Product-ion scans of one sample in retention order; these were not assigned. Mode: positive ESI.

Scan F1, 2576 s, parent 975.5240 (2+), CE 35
strong (>30%): 817.441 818.212 853.159
medium (5-30%): 695.321 752.166 787.665 788.927 808.768 910.486 911.303 1388.915 1389.797 1390.801 1936.159

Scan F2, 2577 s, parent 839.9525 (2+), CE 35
strong (>30%): 652.667 734.149 1060.591 1435.808 1436.821
medium (5-30%): 244.126 620.357 653.501 735.022 767.136 1059.586 1061.683 1303.672 1437.871

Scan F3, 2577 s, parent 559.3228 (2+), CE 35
strong (>30%): 468.319 476.899 905.594
medium (5-30%): 322.233 435.387 454.370 459.798 462.900 662.529 666.243 683.391 779.383 796.432 952.626

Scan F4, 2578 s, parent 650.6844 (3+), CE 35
strong (>30%): 569.317 817.698 853.000 853.711
medium (5-30%): 246.958 318.146 818.546 854.636
weak (<5%): 219.132 248.114 545.488 769.034 819.205 1834.058

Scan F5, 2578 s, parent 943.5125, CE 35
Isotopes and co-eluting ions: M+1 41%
strong (>30%): 794.522 795.357 812.427
medium (5-30%): 567.378 585.358 602.414 682.324 699.287 715.387 777.514 778.454 908.480 925.454 926.466

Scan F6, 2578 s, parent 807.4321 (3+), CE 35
strong (>30%): 1873.786 1909.188 1910.948 1920.256 1942.713 1967.296 1986.760 1994.528
medium (5-30%): 678.335 789.479 1897.602 1961.583 1980.085 1983.433

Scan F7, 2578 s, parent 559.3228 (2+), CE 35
strong (>30%): 468.408 476.958 905.561
medium (5-30%): 322.273 435.378 453.494 454.560 463.082 662.531 779.340 791.558 796.421 906.567 952.605

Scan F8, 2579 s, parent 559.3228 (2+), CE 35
strong (>30%): 468.366 476.925 905.572
medium (5-30%): 322.301 435.354 459.747 462.868 683.426 779.322 791.542 796.369 839.682 906.635 952.607

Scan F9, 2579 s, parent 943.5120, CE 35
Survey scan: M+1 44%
strong (>30%): 794.486 795.376 812.400
medium (5-30%): 471.228 567.330 585.413 602.346 682.297 699.389 715.496 778.398 908.409 925.454 926.501

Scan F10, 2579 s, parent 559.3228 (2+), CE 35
strong (>30%): 468.427 476.962 905.565
medium (5-30%): 322.279 435.385 453.540 459.690 463.035 551.069 662.498 779.313 796.513 906.692 952.642

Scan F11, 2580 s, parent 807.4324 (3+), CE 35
strong (>30%): 1989.697 1996.862
medium (5-30%): 1940.064 1940.969 1946.875 1956.222 1971.436 1974.827 1976.004 1980.311
weak (<5%): 789.274 1862.584 1883.245 1978.906

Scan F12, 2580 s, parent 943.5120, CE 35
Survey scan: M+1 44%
strong (>30%): 794.499 795.417 812.460
medium (5-30%): 567.388 585.344 682.331 699.398 715.399 778.462 796.428 813.444 908.538 925.477 926.484

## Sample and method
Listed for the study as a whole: food metagenome, blank sample
Acquired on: LTQ-FT (Thermo Fisher Scientific)
Run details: food: Cheeses (processed); organism: food metagenome
Project: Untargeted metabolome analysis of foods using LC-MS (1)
